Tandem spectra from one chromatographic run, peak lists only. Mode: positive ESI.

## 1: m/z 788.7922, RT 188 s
{"ions": {"127.0871": 12, "145.0611": 10, "155.0813": 25, "173.0559": 27, "175.1190": 31, "199.0717": 10, "213.1234": 34, "226.1190": 24, "230.0779": 22, "270.1448": 10, "286.1024": 10, "297.1555": 10, "304.1619": 39, "314.0984": 12, "327.1286": 9, "345.1037": 16, "354.1772": 9, "414.1250": 12, "433.2045": 45, "434.2060": 11, "451.2288": 14, "495.2559": 11, "525.1575": 12, "543.1667": 23, "548.2302": 100, "549.2332": 24, "653.2159": 9, "661.3143": 62, "662.3172": 20, "671.2247": 18, "730.7973": 9, "731.2946": 12, "739.8027": 30, "740.3045": 24, "740.8041": 12, "788.7906": 28}}

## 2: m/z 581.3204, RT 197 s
{"ions": {"70.0652": 13, "86.0974": 3, "126.0538": 4, "129.1016": 4, "136.0746": 3, "167.1169": 3, "182.0792": 4, "195.1116": 8, "197.1020": 12, "199.1405": 7, "213.1374": 8, "214.1289": 18, "238.1530": 3, "247.1642": 11, "261.1624": 38, "266.1483": 6, "279.1324": 100, "280.1357": 17, "295.6900": 8, "299.2191": 7, "309.6884": 35, "310.1884": 14, "327.2119": 32, "328.2167": 5, "335.2044": 4, "358.2142": 14, "358.7142": 7, "363.2014": 4, "407.2387": 4, "424.2617": 6, "521.3142": 4, "529.3106": 7, "544.2728": 7, "557.3053": 3}}

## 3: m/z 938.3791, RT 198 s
{"ions": {"86.0965": 18, "175.1182": 15, "185.1642": 97, "186.1674": 12, "203.0658": 6, "213.1591": 52, "214.1622": 7, "300.1906": 12, "304.1601": 24, "415.2152": 10, "432.1343": 8, "433.2023": 29, "434.2045": 6, "548.2279": 72, "549.2305": 18, "644.2845": 5, "661.3109": 31, "662.3129": 10, "682.2872": 6, "774.3094": 5, "783.3160": 16, "783.8176": 13, "784.3174": 6, "808.3785": 29, "809.3807": 12, "832.3038": 19, "832.8054": 18, "833.3065": 9, "889.3903": 24, "889.8906": 21, "890.3931": 11, "929.3751": 6, "929.8733": 7, "930.3745": 5, "936.4366": 12, "938.3792": 100}}

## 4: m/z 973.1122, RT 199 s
{"ions": {"86.0967": 13, "185.1652": 12, "226.1177": 16, "228.1331": 16, "244.0928": 21, "294.1437": 12, "312.1514": 12, "341.1797": 13, "359.1162": 21, "365.1422": 13, "381.1761": 27, "398.1998": 13, "420.2255": 28, "420.7294": 12, "426.1967": 30, "512.7839": 17, "555.2377": 34, "556.2982": 39, "556.8008": 25, "612.8382": 17, "613.3451": 16, "670.2623": 19, "754.4185": 25, "754.9182": 20, "755.4093": 12, "797.9324": 23, "798.4412": 13, "862.4526": 20, "862.9575": 18, "926.9716": 15, "934.7852": 16, "935.1068": 14, "940.1155": 31, "940.4500": 34, "940.7924": 27, "973.1108": 100}}

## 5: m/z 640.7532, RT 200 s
{"ions": {"70.0655": 5, "86.0956": 8, "88.0393": 5, "116.0344": 4, "127.0514": 6, "129.1015": 7, "133.0603": 36, "136.0757": 100, "137.0788": 9, "185.0545": 6, "185.1643": 7, "202.0819": 6, "213.0504": 10, "221.0916": 5, "230.0768": 8, "231.0605": 22, "233.0910": 6, "244.1282": 4, "248.0874": 36, "249.1581": 13, "250.1177": 10, "251.1016": 15, "259.1031": 5, "277.1525": 6, "278.1131": 4, "279.0949": 17, "329.1803": 5, "336.1176": 5, "366.1467": 4, "377.1466": 5, "391.1990": 5, "393.1385": 6, "411.1446": 8, "422.1653": 5, "490.2318": 4, "577.1885": 4}}

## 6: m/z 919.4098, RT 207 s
{"ions": {"126.0544": 2, "129.1026": 3, "136.0755": 2, "138.0545": 6, "158.0902": 1, "163.0582": 1, "168.0644": 5, "175.1188": 6, "186.0777": 2, "203.1024": 2, "204.0878": 3, "226.1170": 2, "229.1205": 2, "231.1684": 2, "244.1241": 4, "245.0743": 3, "287.1311": 2, "292.1275": 3, "304.1600": 8, "338.2039": 3, "380.2163": 2, "389.1812": 1, "398.2245": 2, "420.1870": 2, "433.2032": 7, "434.2046": 2, "487.2172": 2, "583.2437": 1, "777.4019": 2, "805.3817": 2, "849.3734": 2, "871.3547": 2, "902.4026": 2, "916.3828": 2, "916.4676": 2, "919.4085": 100}}

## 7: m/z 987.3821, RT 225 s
{"ions": {"86.0966": 73, "167.0817": 42, "185.0920": 36, "203.1387": 100, "227.1749": 27, "244.0909": 34, "254.1114": 22, "280.1638": 45, "298.1747": 39, "310.2121": 26, "311.1713": 21, "339.1640": 28, "367.1972": 23, "383.2645": 22, "411.2583": 37, "425.2369": 27, "453.2068": 47, "498.2859": 19, "500.3038": 87, "501.3057": 28, "504.2759": 27, "524.3035": 25, "528.3362": 35, "582.2489": 69, "583.2515": 28, "587.3329": 37, "680.2513": 22, "697.2676": 50, "698.2770": 20, "796.3400": 44, "938.3937": 96, "938.8942": 84, "939.3969": 60, "941.4048": 54, "941.9064": 36, "987.3754": 56}}

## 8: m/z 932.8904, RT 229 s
{"ions": {"86.0966": 32, "136.0745": 14, "157.0969": 17, "167.0818": 32, "173.1287": 13, "185.0914": 34, "201.1230": 10, "228.1316": 17, "229.1537": 11, "244.0915": 24, "245.1851": 37, "254.1127": 23, "272.1224": 13, "280.1635": 31, "298.1768": 25, "311.1702": 29, "339.1648": 34, "359.1175": 21, "367.1981": 14, "408.1850": 12, "411.2579": 11, "425.2122": 12, "429.2692": 100, "430.2734": 21, "453.2068": 33, "454.2069": 14, "500.3037": 14, "504.2777": 13, "516.2976": 32, "582.2496": 51, "583.2494": 13, "680.2504": 18, "697.2755": 39, "698.2756": 14, "796.3395": 33, "797.3441": 13}}

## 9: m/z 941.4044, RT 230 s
{"ions": {"86.0961": 35, "157.0965": 12, "167.0806": 22, "185.0910": 29, "203.1384": 10, "227.1026": 7, "228.1323": 10, "244.0924": 17, "244.1288": 28, "245.1853": 27, "254.1115": 15, "270.1807": 9, "272.1215": 9, "280.1660": 26, "298.1747": 29, "311.1706": 15, "339.1650": 26, "355.1618": 13, "359.1188": 9, "367.1971": 8, "408.1876": 9, "411.2587": 10, "429.2695": 100, "430.2705": 21, "453.2071": 25, "454.2073": 9, "500.3079": 11, "516.2999": 26, "517.3022": 9, "582.2490": 45, "583.2529": 14, "680.2510": 10, "697.2758": 30, "698.2745": 12, "796.3409": 25, "797.3448": 10}}

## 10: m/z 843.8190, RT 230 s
{"ions": {"70.0653": 4, "229.1541": 100, "230.1571": 13, "245.0761": 4, "455.1733": 5, "541.2226": 3, "699.2425": 4}}

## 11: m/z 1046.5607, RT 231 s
{"ions": {"226.1169": 4, "318.1809": 4, "341.1804": 5, "415.2303": 5, "420.2227": 4, "438.2335": 21, "439.2359": 5, "484.2915": 3, "512.2841": 10, "513.2877": 3, "535.2848": 54, "536.2867": 15, "537.2910": 3, "609.3348": 11, "610.3401": 4, "614.3252": 6, "632.3369": 38, "633.3403": 13, "634.3431": 3, "706.3906": 4, "729.3891": 100, "730.3917": 41, "731.3924": 10, "876.4575": 13, "877.4583": 7, "931.4991": 6, "932.4997": 3, "1046.5601": 81}}

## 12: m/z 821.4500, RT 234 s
{"ions": {"120.0804": 5, "126.0543": 3, "195.1118": 8, "213.1225": 16, "310.1747": 43, "311.1781": 7, "318.1794": 5, "407.2266": 48, "408.2300": 12, "415.2318": 5, "484.2895": 4, "504.2784": 100, "505.2812": 29, "506.2845": 4, "512.2838": 8, "609.3362": 6, "651.3453": 10, "652.3481": 4, "821.4491": 12}}

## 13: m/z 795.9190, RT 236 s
{"ions": {"70.0656": 7, "166.0853": 6, "195.1112": 5, "212.1383": 10, "216.0981": 4, "226.1169": 11, "229.1535": 62, "230.1576": 8, "245.0769": 9, "263.1381": 100, "264.1409": 15, "295.1740": 7, "305.1580": 4, "323.1702": 29, "340.1495": 4, "341.1793": 4, "342.0915": 4, "360.1013": 5, "411.7152": 4, "446.2463": 4, "455.1748": 11, "460.1636": 6, "474.2445": 12, "503.7747": 5, "552.2983": 4, "559.2300": 5, "584.2162": 5, "585.2991": 51, "586.2997": 19, "587.3104": 4, "664.8526": 5, "665.3568": 4, "681.2357": 4, "699.2414": 11, "725.3699": 6, "795.9219": 7}}

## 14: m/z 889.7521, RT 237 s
{"ions": {"70.0657": 4, "101.0711": 5, "136.0751": 11, "147.0758": 17, "183.1494": 6, "193.0968": 5, "211.1436": 8, "226.1181": 15, "227.1019": 12, "233.1272": 11, "244.1284": 100, "245.1305": 12, "261.1232": 11, "278.1117": 4, "278.1481": 7, "328.2214": 3, "354.1742": 4, "355.1607": 21, "356.1623": 4, "374.2050": 4, "389.1794": 33, "390.1822": 6, "446.2007": 5, "486.2332": 6, "503.2594": 4, "565.2925": 3, "614.2892": 12, "615.2898": 5, "632.3007": 7, "633.3010": 3, "728.3554": 5, "777.3488": 4, "857.4060": 10, "858.4099": 6, "886.3622": 8}}

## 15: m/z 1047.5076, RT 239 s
{"ions": {"147.0761": 14, "226.1181": 13, "227.1027": 6, "233.1281": 5, "244.1282": 100, "245.1308": 11, "261.1229": 6, "278.1485": 4, "279.1335": 8, "354.1764": 4, "355.1606": 13, "372.1862": 4, "389.1800": 20, "390.1826": 5, "486.2357": 4, "504.2445": 5, "565.2971": 3, "614.2894": 9, "615.2869": 4, "632.3011": 6, "680.3229": 4, "680.8245": 3, "728.3587": 4, "778.3835": 5, "778.8842": 4, "857.4077": 5}}

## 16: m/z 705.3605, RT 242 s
{"ions": {"86.0969": 5, "110.0712": 21, "136.0753": 8, "152.0813": 7, "155.0811": 33, "166.0603": 13, "167.0916": 9, "179.0925": 5, "195.0867": 5, "197.1028": 22, "207.1232": 13, "208.0710": 22, "225.0977": 100, "226.1002": 12, "235.1185": 33, "240.1698": 9, "245.1850": 9, "268.1646": 27, "277.1156": 6, "318.1421": 5, "372.1643": 24, "373.1666": 6, "398.1813": 9, "399.2583": 37, "400.2603": 11, "410.7077": 6, "424.7045": 13, "425.2060": 6, "501.2061": 27, "502.2105": 7, "562.3226": 8, "583.2719": 6, "614.2881": 21, "615.2927": 9, "640.3101": 8, "705.3602": 28}}

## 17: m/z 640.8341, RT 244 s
{"ions": {"70.0663": 13, "136.0750": 11, "166.0873": 6, "167.1173": 3, "188.1075": 4, "195.1118": 4, "209.0936": 4, "212.1388": 12, "226.1178": 11, "233.1268": 9, "252.1334": 6, "261.1269": 4, "263.1378": 100, "264.1405": 18, "295.1758": 6, "305.1619": 4, "323.1697": 20, "324.1732": 4, "333.0614": 94, "334.0645": 9, "337.2222": 3, "365.2151": 3, "408.2584": 5, "415.2000": 3, "434.2747": 6, "436.2552": 6, "462.2699": 5, "486.2322": 4, "505.3116": 13, "533.3061": 19, "534.3095": 8, "585.2998": 12, "586.3016": 4, "597.3361": 3, "625.3300": 5}}

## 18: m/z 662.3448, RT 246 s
{"ions": {"86.0954": 14, "110.0715": 100, "120.0800": 10, "129.1027": 17, "136.0752": 32, "138.0657": 9, "155.0809": 54, "171.1142": 12, "207.1228": 21, "235.1174": 38, "240.1697": 14, "245.1849": 22, "257.1393": 48, "268.1643": 37, "285.1340": 48, "286.1363": 10, "318.1436": 10, "367.1906": 14, "367.6954": 10, "381.1862": 18, "381.6903": 23, "396.1667": 28, "398.1807": 11, "399.2571": 50, "400.2636": 14, "414.1753": 25, "462.7188": 15, "527.2590": 55, "528.2640": 10, "562.3201": 11, "589.2865": 13, "596.2986": 15, "624.3151": 14, "625.3161": 9, "659.8066": 14, "662.3453": 27}}

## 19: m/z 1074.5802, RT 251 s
{"ions": {"86.0960": 11, "129.1004": 8, "195.1115": 12, "217.1371": 8, "260.1049": 21, "264.1689": 8, "310.1738": 10, "341.1804": 10, "373.1871": 7, "388.0959": 6, "438.2329": 36, "439.2363": 8, "501.1852": 9, "504.2794": 18, "505.2787": 9, "535.2844": 31, "536.2886": 17, "572.2161": 15, "614.3292": 18, "632.3372": 30, "633.3350": 12, "643.2612": 9, "701.3849": 10, "729.3883": 100, "730.3902": 34, "731.3948": 7, "756.3347": 8, "876.4606": 10, "971.4872": 17, "971.9926": 18, "972.4850": 7, "973.0043": 6, "1020.0161": 9, "1020.5206": 8, "1066.0671": 11, "1071.5818": 10}}

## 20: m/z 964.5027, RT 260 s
{"ions": {"70.0653": 14, "126.0541": 14, "155.0807": 12, "167.1172": 14, "195.1123": 23, "212.1025": 10, "212.1378": 9, "264.1702": 11, "279.1335": 38, "302.1490": 17, "323.1703": 29, "331.1746": 16, "359.1707": 9, "361.2198": 9, "376.1844": 95, "377.1894": 21, "400.2093": 16, "411.7137": 9, "430.2431": 24, "448.7341": 12, "458.2377": 21, "473.2368": 100, "474.2418": 38, "503.7748": 15, "504.2765": 14, "561.2872": 9, "570.2873": 53, "571.2923": 17, "664.8541": 10, "667.3408": 58, "668.3443": 25, "702.3583": 16, "710.0391": 10, "764.3913": 16, "861.4443": 49, "862.4465": 28}}

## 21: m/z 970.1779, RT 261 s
{"ions": {"70.0662": 9, "167.1176": 15, "195.1121": 18, "212.1381": 12, "264.1676": 13, "279.1343": 31, "302.1494": 21, "323.1696": 31, "361.2217": 10, "376.1848": 100, "377.1895": 26, "400.2110": 10, "448.7350": 10, "468.2564": 10, "473.2369": 96, "474.2415": 46, "503.7750": 22, "504.2766": 19, "547.2830": 34, "548.2861": 11, "570.2899": 56, "571.2917": 21, "664.8502": 10, "667.3403": 65, "668.3434": 28, "702.3558": 15, "710.0406": 12, "743.4019": 11, "764.3947": 13, "861.4435": 58, "862.4481": 30, "863.4469": 9, "966.4891": 14, "966.7302": 9, "966.9899": 20, "967.2379": 10}}

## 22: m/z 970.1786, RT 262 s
{"ions": {"126.0544": 13, "167.1178": 11, "195.1125": 23, "264.1703": 10, "279.1337": 37, "302.1472": 21, "323.1694": 31, "376.1854": 88, "377.1869": 26, "400.2081": 12, "401.2144": 10, "430.2418": 10, "458.2390": 10, "473.2365": 100, "474.2415": 40, "497.2633": 11, "503.7748": 16, "504.2739": 10, "547.2858": 18, "570.2880": 52, "571.2933": 19, "664.8573": 11, "665.3566": 12, "667.3397": 63, "668.3451": 15, "702.3575": 18, "710.0371": 12, "764.3945": 11, "861.4441": 48, "862.4467": 22, "863.4576": 13, "966.4875": 13, "966.7332": 15, "966.9930": 29, "967.2389": 15, "967.4897": 15}}

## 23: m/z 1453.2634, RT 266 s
{"ions": {"195.1122": 3, "226.1179": 4, "264.1687": 4, "341.1812": 6, "420.2220": 6, "438.2329": 25, "439.2363": 7, "517.2729": 5, "535.2846": 42, "536.2885": 14, "614.3253": 16, "615.3265": 7, "632.3364": 31, "633.3395": 12, "729.3879": 100, "730.3909": 45, "731.3956": 12, "876.4556": 11, "877.4590": 6, "1258.9878": 6, "1259.3251": 8, "1259.6621": 6, "1259.9954": 4, "1444.7583": 3, "1445.0920": 3, "1449.0092": 3, "1449.2625": 3, "1449.5057": 4}}

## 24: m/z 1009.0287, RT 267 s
{"ions": {"70.0660": 9, "86.0982": 7, "126.0552": 12, "129.1022": 10, "136.0748": 7, "155.0803": 10, "195.1130": 14, "212.1023": 7, "217.1350": 7, "274.1532": 7, "279.1325": 100, "280.1350": 17, "302.1497": 15, "331.1755": 9, "441.9099": 8, "456.2187": 7, "474.2558": 10, "544.2714": 7, "575.2943": 11, "662.3624": 14, "662.8605": 8, "702.3545": 10, "835.4305": 9, "843.4554": 10, "843.9544": 14, "850.4390": 21, "851.4420": 12, "885.9623": 10, "934.0057": 7, "940.5099": 21, "941.0047": 24, "941.5120": 12, "942.0094": 7, "982.5157": 12, "983.0219": 14, "983.5239": 8}}

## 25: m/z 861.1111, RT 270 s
{"ions": {"70.0656": 17, "120.0801": 25, "126.0555": 19, "129.1013": 19, "136.0750": 20, "155.0807": 25, "167.1180": 20, "195.1125": 35, "212.1028": 19, "212.1371": 23, "217.1322": 27, "274.1534": 29, "279.1320": 48, "292.1649": 21, "302.1489": 47, "323.1676": 30, "331.1748": 20, "376.1855": 100, "377.1863": 19, "400.2069": 19, "401.2184": 21, "456.2216": 14, "458.2317": 14, "473.2375": 99, "474.2401": 34, "533.3052": 18, "570.2874": 58, "571.2941": 15, "575.2975": 20, "625.3256": 20, "667.3395": 100, "668.3492": 38, "696.3653": 95, "697.3688": 40, "702.3567": 18, "764.3932": 19}}

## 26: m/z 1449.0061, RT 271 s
{"ions": {"195.1122": 4, "226.1175": 4, "264.1689": 4, "341.1783": 7, "420.2224": 6, "438.2320": 21, "439.2368": 5, "517.2716": 4, "535.2849": 43, "536.2872": 14, "614.3257": 16, "615.3275": 5, "632.3361": 26, "633.3395": 12, "729.3871": 100, "730.3904": 40, "731.3911": 9, "876.4543": 12, "877.4536": 5, "1258.6567": 3, "1258.9951": 6, "1259.3267": 6, "1259.6630": 5, "1444.7583": 4, "1445.0931": 3}}

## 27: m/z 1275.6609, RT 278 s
{"ions": {"126.0542": 13, "195.1125": 18, "274.1537": 11, "302.1482": 14, "323.1695": 12, "341.1826": 13, "438.2322": 46, "439.2351": 11, "535.2853": 51, "536.2863": 16, "614.3289": 19, "632.3361": 37, "633.3409": 17, "696.3672": 59, "697.3724": 28, "702.3550": 11, "729.3879": 100, "730.3904": 43, "731.3919": 13, "810.9088": 11, "811.4105": 11, "860.4424": 15, "860.9445": 19, "876.4568": 11, "1018.5320": 19, "1019.5345": 13, "1024.5244": 22, "1025.5242": 11, "1056.8829": 11, "1057.2192": 13, "1057.5529": 11, "1121.2495": 20, "1121.5813": 37, "1121.9166": 42, "1122.2521": 35, "1122.5819": 20}}

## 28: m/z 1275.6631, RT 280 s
{"ions": {"126.0547": 16, "167.1169": 12, "195.1121": 19, "302.1496": 16, "323.1693": 11, "420.2220": 11, "438.2321": 48, "439.2367": 12, "535.2842": 55, "536.2876": 18, "614.3235": 21, "632.3366": 35, "633.3410": 13, "662.8594": 14, "696.3676": 60, "697.3724": 30, "702.3564": 13, "729.3874": 100, "730.3919": 52, "731.3925": 13, "860.4421": 11, "860.9457": 13, "876.4526": 13, "1018.5275": 22, "1019.5353": 12, "1024.5223": 24, "1025.5208": 11, "1056.8781": 13, "1057.2102": 13, "1057.5519": 12, "1114.5891": 16, "1121.2485": 19, "1121.5845": 35, "1121.9209": 40, "1122.2527": 30, "1122.5881": 21}}

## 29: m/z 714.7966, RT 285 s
{"ions": {"70.0663": 4, "129.1008": 8, "147.1103": 4, "173.0922": 4, "185.1646": 3, "199.1093": 7, "213.1594": 8, "227.1011": 10, "239.1387": 3, "267.1329": 80, "268.1367": 15, "310.2147": 4, "318.1990": 3, "329.1811": 3, "352.2218": 14, "353.2241": 3, "380.2166": 100, "381.2197": 19, "451.2893": 4, "479.2841": 57, "480.2866": 25, "586.3499": 7, "592.3624": 13, "593.3704": 6, "614.3512": 4, "632.3560": 7, "701.3774": 7}}

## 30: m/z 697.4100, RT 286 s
{"ions": {"70.0652": 4, "129.1015": 3, "211.1399": 3, "267.1336": 100, "268.1350": 15, "310.2086": 4, "352.2197": 7, "353.2263": 3, "380.2166": 70, "381.2173": 18, "479.2839": 26, "480.2883": 9, "481.2873": 4}}

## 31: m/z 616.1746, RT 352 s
{"ions": {"437.1916": 14, "438.2011": 3, "439.1966": 3, "498.1531": 3, "540.0003": 9, "555.1558": 3, "557.1627": 29, "558.0425": 3, "558.1635": 15, "559.1648": 2, "614.1803": 7, "616.1748": 100}}

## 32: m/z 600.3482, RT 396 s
{"ions": {"95.0849": 3, "97.1025": 3, "98.9845": 5, "122.0591": 4, "154.0842": 3, "155.0086": 14, "172.0975": 3, "173.0204": 6, "261.0362": 5, "265.2672": 4, "313.2700": 12, "314.2791": 4, "339.2879": 100, "340.2923": 25, "341.2058": 3, "341.2934": 5, "516.2974": 3, "546.3105": 3}}

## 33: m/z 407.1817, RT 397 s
{"ions": {"210.9658": 5, "215.0678": 4, "341.2049": 22, "407.1810": 100}}

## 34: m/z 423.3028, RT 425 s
{"ions": {"155.0098": 1, "184.0730": 3, "195.0588": 6, "196.0654": 3, "209.0719": 3, "287.0952": 1, "323.2494": 7, "324.2505": 3, "361.2706": 3, "362.2733": 2, "377.3011": 2, "387.2835": 2, "405.2923": 46, "406.2950": 16, "407.2919": 7, "408.2981": 2, "421.2328": 2, "423.3032": 100}}

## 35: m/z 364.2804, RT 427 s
{"ions": {"91.0538": 3, "93.0586": 2, "117.0686": 4, "184.0733": 3, "364.2805": 100}}

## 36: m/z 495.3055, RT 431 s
{"ions": {"81.0714": 7, "86.0983": 10, "98.9845": 50, "104.1068": 75, "105.1080": 4, "125.0004": 23, "155.0101": 100, "156.0143": 5, "166.0639": 3, "173.0218": 12, "181.0253": 4, "184.0725": 69, "185.0753": 4, "229.0478": 10, "240.0984": 3}}

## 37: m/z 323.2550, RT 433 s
{"ions": {"186.2216": 5, "321.3254": 100}}

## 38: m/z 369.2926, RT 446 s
{"ions": {"140.0407": 3, "141.0494": 2, "325.2641": 5, "326.2692": 1, "351.2838": 33, "352.2849": 10, "353.2823": 1, "369.2922": 100}}

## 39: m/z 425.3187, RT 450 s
{"ions": {"98.9846": 5, "325.2669": 13, "326.2540": 14, "327.2548": 5, "363.2827": 7, "379.3205": 2, "389.2977": 6, "407.3081": 68, "408.3115": 24, "409.3128": 6, "425.3177": 100}}

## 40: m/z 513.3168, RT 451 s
{"ions": {"86.0969": 5, "98.9835": 9, "104.1068": 58, "105.1103": 5, "124.9999": 14, "155.0091": 17, "173.0217": 6, "184.0730": 42, "185.0756": 4, "341.3036": 100, "342.3085": 27, "510.3893": 43, "511.3922": 23}}

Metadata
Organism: Homo sapiens
Instrument: maXis
Material: saliva
Time: time point 8
Extract: methanol
Treatment: before tooth brushing
Study: SEED - Saliva Metabolomics
Keywords: SEED, Saliva
Repository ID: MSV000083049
